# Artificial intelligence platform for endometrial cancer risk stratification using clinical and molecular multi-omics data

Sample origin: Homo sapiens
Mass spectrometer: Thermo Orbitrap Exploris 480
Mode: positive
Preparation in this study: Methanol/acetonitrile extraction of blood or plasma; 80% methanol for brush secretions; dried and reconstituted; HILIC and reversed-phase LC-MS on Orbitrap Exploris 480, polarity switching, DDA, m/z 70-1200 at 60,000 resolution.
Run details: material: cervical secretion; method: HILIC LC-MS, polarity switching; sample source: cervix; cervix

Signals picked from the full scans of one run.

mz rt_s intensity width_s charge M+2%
395.215 234 2.3e5 5 - -
727.797 235 1.5e6 9 3 -
540.367 235 4.4e5 5 1 -
539.351 235 4.1e5 11 - -
722.452 235 3.1e5 9 - -
332.164 235 3.0e5 16 - -
553.830 235 2.9e5 11 2 -
277.215 235 2.4e5 12 - -
663.454 236 3.2e5 35 - -
664.456 236 2.4e5 22 - -
791.505 236 2.3e5 5 - -
731.459 236 1.9e6 7 2 -
742.472 236 1.7e6 8 3 -
1082.678 236 1.4e6 6 2 -
1104.691 236 1.3e6 7 2 -
226.084 236 1.3e6 7 1 -
232.092 236 9.0e5 7 - -
360.274 236 9.0e5 6 1 -
562.344 236 5.5e5 14 - -
538.350 236 4.8e5 7 - -
248.066 236 4.3e5 7 - -
636.399 236 3.2e5 8 2 -
764.460 236 2.3e5 9 3 -
753.471 237 1.9e6 7 2 -
152.107 237 1.3e6 7 - -
107.086 237 1.2e6 7 - -
1126.705 237 1.1e6 7 - -
584.356 237 7.9e5 11 2 -
155.129 237 4.5e5 22 - -
79.054 237 4.1e5 6 - -
97.101 237 3.8e5 7 - -
81.070 237 3.4e5 7 - -
91.054 237 3.0e5 7 - -
723.116 237 2.3e5 11 3 -
142.123 238 3.6e6 7 1 -
247.013 238 2.8e6 7 1 -
124.112 238 1.9e6 7 1 -
153.091 238 1.6e6 6 1 -
125.096 238 1.5e6 7 - -
135.080 238 1.1e6 7 - -
188.128 238 9.0e5 7 - -
264.040 238 6.5e5 7 - -
358.259 238 5.8e5 7 - -
561.614 238 5.0e5 9 - -
561.363 238 4.8e5 10 2 -
766.479 238 2.9e5 10 - -
598.357 238 2.6e5 9 - -
508.334 238 2.6e5 8 - -
508.661 238 2.3e5 9 - -
203.049 238 2.3e5 11 - -
573.121 238 2.3e5 8 - -
757.148 238 1.7e6 9 3 -
606.369 238 1.1e6 11 2 -
274.202 238 7.4e5 6 - -
572.620 238 6.9e5 7 - -
221.034 238 5.6e5 7 - -
572.369 238 5.4e5 6 2 -
332.117 238 4.7e5 6 - -
378.192 238 4.4e5 8 - -
323.977 238 3.5e5 7 - -
308.004 238 3.2e5 8 - -
290.977 238 3.0e5 7 - -
113.071 238 2.2e5 37 - -
775.485 239 1.8e6 7 2 -
1127.207 239 1.4e6 7 1 -
1127.708 239 8.9e5 7 - -
240.102 239 6.9e5 7 - -
242.212 239 6.6e5 6 - -
534.317 239 3.5e5 9 - -
658.411 239 3.2e5 7 2 -
392.255 239 2.3e5 6 - -
820.855 239 2.2e5 9 3 -
512.335 240 2.6e6 8 1 -
771.823 240 2.1e6 9 3 -
1148.718 240 9.8e5 7 2 -
538.011 240 4.4e5 9 - -
523.001 240 4.1e5 8 3 -
583.878 240 4.0e5 8 - -
263.197 240 9.2e5 10 - -
1170.730 240 7.3e5 6 2 -
1192.744 240 4.6e5 5 2 -
597.856 240 3.5e5 10 - -
680.424 240 3.1e5 6 2 -
263.111 240 2.9e5 9 - -
620.371 240 2.2e5 9 - -
786.498 241 1.8e6 9 3 -
135.003 241 7.6e5 14 - -
583.627 241 6.5e5 9 2 -
287.101 241 5.6e5 5 - -
577.406 241 4.6e5 7 1 -
575.843 241 3.1e5 13 - -
595.135 241 2.8e5 8 - -
102.128 242 3.3e6 9 1 -
797.498 242 1.8e6 7 2 -
594.634 242 1.0e6 7 - -
628.382 242 1.0e6 12 2 -
820.012 242 9.2e5 9 2 -
594.382 242 8.2e5 7 2 -
537.677 242 5.3e5 5 - -
552.329 242 4.6e5 9 - -
492.402 242 4.2e5 7 - -
265.119 242 3.8e5 5 - -
451.327 242 2.7e5 8 - -
793.475 242 2.4e5 11 3 -
811.503 242 2.4e5 12 - -
801.174 242 1.9e6 9 3 -
605.389 242 1.0e6 6 2 -
261.127 242 9.9e5 6 1 -
238.105 242 6.8e5 5 - -
583.376 242 5.6e5 10 - -
192.159 242 5.6e5 7 - -
808.485 242 4.3e5 6 3 -
128.071 242 3.0e5 8 - -
180.102 242 2.7e5 9 - -
506.229 242 2.6e5 11 - -
807.962 242 2.3e5 5 - -
616.396 243 1.1e6 7 2 -
129.102 243 5.7e5 41 - -
335.128 243 2.9e5 5 - -
829.976 243 2.5e5 6 - -
283.109 243 2.5e5 4 - -
779.134 243 2.2e5 9 3 -
815.849 244 2.0e6 8 3 -
819.511 244 1.1e6 9 1 -
605.640 244 9.7e5 7 - -
606.142 244 3.2e5 7 - -
276.102 244 3.1e5 7 - -
141.139 244 3.1e5 25 - -
616.646 244 1.3e6 7 2 -
316.212 244 5.9e5 5 - -
467.243 244 5.3e5 7 - -
552.352 244 4.3e5 8 3 -
822.826 244 3.6e5 9 3 -
395.215 244 3.3e5 6 - -
154.123 244 3.0e5 8 - -
330.227 244 3.0e5 7 - -
619.869 244 3.0e5 13 - -
651.400 244 3.0e5 11 - -
808.150 244 2.7e5 8 1 -
107.049 244 2.3e5 14 - -
341.243 245 1.7e6 6 1 -
650.395 245 1.1e6 11 2 -
381.236 245 1.1e6 6 1 -
194.115 245 6.6e5 5 - -
397.210 245 5.4e5 5 - -
322.271 245 5.0e5 7 - -
628.154 245 4.6e5 10 - -
851.988 245 3.8e5 4 - -
323.233 245 3.6e5 6 - -
830.476 245 3.2e5 6 - -
629.386 245 2.9e5 16 - -
832.511 245 2.7e5 7 - -
660.863 245 2.4e5 9 2 -
830.524 246 1.9e6 7 3 -
627.653 246 1.3e6 7 - -
152.057 246 6.2e5 7 - -
837.501 246 4.2e5 5 3 -
284.186 246 3.1e5 7 - -
682.874 246 2.8e5 7 - -
87.055 246 2.3e5 64 - -
810.503 246 2.2e5 5 - -
254.137 246 2.6e6 6 1 -
841.524 246 1.1e6 8 2 -
627.402 246 1.1e6 7 2 -
567.027 246 6.3e5 7 3 -
174.039 246 5.9e5 7 - -
852.176 246 4.1e5 6 3 -
144.077 246 3.5e5 9 - -
641.882 246 2.9e5 11 2 -
196.133 246 2.5e5 5 - -
874.002 246 2.4e5 7 2 -
332.243 247 2.8e6 5 1 -
845.200 247 2.2e6 7 3 -
638.660 247 1.6e6 8 2 -
638.409 247 1.2e6 7 2 -
863.537 247 1.1e6 7 2 -
672.407 247 1.1e6 11 2 -
581.703 247 8.0e5 7 3 -
270.111 247 6.9e5 6 - -
232.155 247 6.0e5 6 - -
190.013 247 5.1e5 6 - -
170.154 247 4.3e5 6 - -
272.186 247 4.1e5 6 - -
214.144 247 3.8e5 6 - -
146.027 247 2.6e5 10 - -
494.320 247 2.4e5 4 - -
704.887 247 2.4e5 11 - -
859.875 248 2.1e6 7 3 -
649.666 248 1.5e6 8 2 -
660.923 248 1.1e6 8 - -
694.420 248 9.2e5 9 1 -
792.595 248 3.6e5 5 1 -
201.112 248 2.9e5 4 - -
663.895 248 2.7e5 12 2 -
396.802 248 2.5e5 3 - -
746.463 248 2.3e5 7 - -
811.842 248 2.3e5 11 - -
649.415 248 1.3e6 7 2 -
885.550 248 1.0e6 7 2 -
85.029 248 5.4e5 5 - -
896.871 248 4.4e5 7 - -
866.851 248 4.3e5 7 3 -
191.049 248 3.1e5 7 - -
665.905 248 2.4e5 3 - -
908.908 248 2.3e5 9 - -
874.550 249 1.8e6 8 3 -
596.378 249 7.4e5 7 3 -
672.181 249 6.2e5 8 - -
881.527 249 3.6e5 8 3 -
252.121 249 2.8e5 7 - -
634.401 249 2.4e5 7 - -
889.226 250 1.7e6 7 3 -
660.673 250 1.4e6 8 2 -
660.422 250 1.1e6 8 1 -
907.564 250 9.4e5 7 2 -
694.923 250 7.3e5 9 2 -
886.554 250 4.2e5 7 - -
685.908 250 2.5e5 9 - -
911.881 250 2.4e5 9 - -
671.429 250 1.1e6 7 2 -
611.054 250 8.4e5 7 3 -
896.202 250 4.2e5 7 3 -
87.092 250 3.7e5 16 - -
540.750 250 2.4e5 7 - -
905.569 250 2.3e5 8 - -
656.416 250 2.2e5 11 2 -
671.679 251 1.4e6 8 - -
219.170 251 1.2e6 8 1 -
682.435 251 1.1e6 7 2 -
716.434 251 8.7e5 8 2 -
625.729 251 7.8e5 7 3 -
158.129 251 6.9e5 33 - -
354.180 251 3.1e5 5 - -
549.756 251 2.8e5 9 - -
540.950 251 2.7e5 5 - -
897.204 251 2.7e5 8 - -
320.117 251 2.2e5 5 - -
903.901 252 1.8e6 7 3 -
682.686 252 1.5e6 7 - -
929.577 252 6.8e5 6 2 -
738.447 252 6.7e5 8 2 -
137.065 252 5.5e5 61 - -
884.547 252 2.7e5 11 - -
549.555 252 2.5e5 7 - -
882.531 252 2.5e5 7 - -
690.433 252 2.5e5 9 - -
687.918 252 2.4e5 6 - -
918.527 252 2.3e5 6 - -
918.577 252 1.5e6 7 3 -
693.442 252 1.2e6 7 2 -
683.187 252 5.9e5 7 - -
128.082 252 5.1e5 17 - -
925.553 252 4.1e5 8 3 -
120.102 252 2.7e5 21 - -
899.555 252 2.5e5 10 - -
112.062 252 2.3e5 19 - -
940.040 252 2.3e5 4 - -
704.448 253 1.1e6 7 2 -
144.065 253 9.6e5 10 - -
258.170 253 7.9e5 7 - -
640.405 253 7.7e5 7 3 -
951.590 253 6.3e5 7 2 -
940.229 253 3.7e5 6 3 -
910.878 253 3.6e5 7 3 -
558.761 253 2.7e5 8 - -
414.300 253 2.7e5 5 - -
678.429 253 2.5e5 25 2 -
709.931 253 2.5e5 9 - -
698.925 253 2.5e5 6 - -
933.252 254 1.4e6 8 3 -
704.699 254 1.4e6 7 - -
693.692 254 1.4e6 8 2 -
715.956 254 8.6e5 9 - -
955.572 254 3.1e5 9 - -
117.066 254 2.6e5 8 - -
508.336 254 2.4e5 5 - -
576.372 254 4.3e5 7 - -
973.603 254 4.0e5 8 2 -
558.561 254 3.9e5 6 - -
567.567 254 3.3e5 9 - -
655.080 255 7.4e5 6 1 -
760.460 255 4.5e5 9 2 -
655.749 255 4.4e5 7 - -
576.171 255 4.2e5 8 - -
782.473 255 3.2e5 7 - -
558.360 255 2.8e5 7 - -
715.705 256 1.3e6 7 2 -
947.928 256 1.0e6 8 3 -
962.604 256 1.0e6 7 3 -
715.455 256 9.0e5 7 - -
694.466 256 6.5e5 5 1 -
963.607 256 6.4e5 10 - -
995.617 256 4.3e5 7 2 -
575.971 256 3.8e5 7 - -
720.938 256 3.2e5 7 - -
954.905 256 2.9e5 8 3 -
731.944 256 2.7e5 6 2 -
345.141 256 2.4e5 5 - -
158.154 256 7.1e5 8 - -
705.200 256 6.2e5 9 - -
584.976 256 4.9e5 9 - -
593.982 256 4.7e5 8 - -
584.776 256 3.6e5 9 - -
743.200 256 2.3e5 5 - -
726.712 257 1.2e6 9 2 -
726.461 257 8.8e5 9 2 -
977.279 257 8.7e5 7 3 -
684.431 257 8.5e5 7 3 -
669.755 257 7.3e5 7 3 -
263.139 257 5.7e5 5 - -
593.581 257 4.2e5 8 - -
970.248 257 3.9e5 7 - -
969.580 257 3.3e5 6 1 -
692.449 257 2.9e5 7 - -
742.951 257 2.8e5 7 - -
585.379 257 2.6e5 7 - -
955.907 257 2.5e5 8 - -
984.256 257 2.4e5 8 3 -
748.725 258 1.2e6 9 2 -
737.467 258 9.3e5 9 2 -
748.474 258 8.5e5 10 2 -
991.954 258 7.6e5 8 3 -
593.782 258 4.9e5 8 - -
226.105 258 4.5e5 7 - -
263.176 258 3.8e5 17 - -
963.942 258 2.8e5 9 - -
567.165 258 2.8e5 9 - -
594.183 258 2.7e5 11 - -
266.137 258 1.5e6 5 1 -
737.718 258 1.2e6 9 2 -
759.481 258 8.8e5 7 - -
302.064 258 7.3e5 33 - -
86.097 258 5.3e5 14 - -
602.587 258 4.9e5 7 - -
226.144 258 3.9e5 5 - -
1017.630 258 3.7e5 6 2 -
688.416 258 3.1e5 6 - -
548.297 258 2.9e5 6 - -
999.265 258 2.9e5 10 3 -
1007.967 258 2.4e5 8 - -
666.434 259 1.9e6 5 1 -
759.731 259 1.3e6 9 1 -
252.171 259 1.0e6 26 - -
524.298 259 9.9e5 7 1 -
546.282 259 7.3e5 7 1 -
526.314 259 6.8e5 7 1 -
699.106 259 5.5e5 7 3 -
969.914 259 4.1e5 9 - -
585.177 259 4.0e5 9 - -
602.386 259 3.5e5 11 - -
191.107 259 3.2e5 5 - -
1039.642 259 2.8e5 8 2 -
321.202 259 2.4e5 9 - -
722.455 259 2.3e5 8 - -
112.051 260 1.4e6 32 - -
280.155 260 8.7e5 5 - -
1006.631 260 6.4e5 11 3 -
611.593 260 5.4e5 7 - -
343.184 260 5.3e5 7 - -
339.289 260 3.2e5 11 - -
611.793 260 2.6e5 10 - -
611.191 260 3.9e5 13 - -
619.997 260 3.9e5 9 - -
478.197 260 3.0e5 7 - -
1062.156 260 2.4e5 9 - -
246.109 260 2.3e5 7 - -
185.165 261 3.6e6 9 1 -
306.102 261 2.2e6 6 1 -
770.738 261 1.2e6 10 2 -
130.097 261 1.0e6 9 - -
327.228 261 8.8e5 5 - -
760.233 261 7.1e5 8 - -
728.457 261 5.7e5 8 3 -
620.197 261 5.7e5 9 - -
713.781 261 5.3e5 8 3 -
367.220 261 5.3e5 5 - -
602.788 261 4.0e5 10 - -
619.164 261 3.8e5 23 - -
224.128 261 3.4e5 6 - -
408.247 261 3.0e5 5 - -
194.115 261 2.7e5 5 - -
602.988 261 2.6e5 12 - -
998.931 261 2.2e5 8 - -
781.744 262 1.2e6 9 2 -
770.487 262 8.4e5 9 2 -
1021.305 262 5.7e5 10 3 -
620.398 262 5.3e5 7 - -
112.087 262 4.7e5 11 - -
620.599 262 3.4e5 7 - -
629.404 262 3.3e5 9 - -
634.401 262 2.5e5 10 - -
759.982 262 1.1e6 8 - -
781.493 262 6.7e5 10 2 -
306.243 262 5.0e5 6 - -
70.065 262 4.6e5 11 - -
698.229 262 3.4e5 5 - -
328.083 262 2.9e5 5 - -
786.977 262 2.8e5 9 - -
797.982 262 2.8e5 5 - -
793.001 263 1.2e6 7 - -
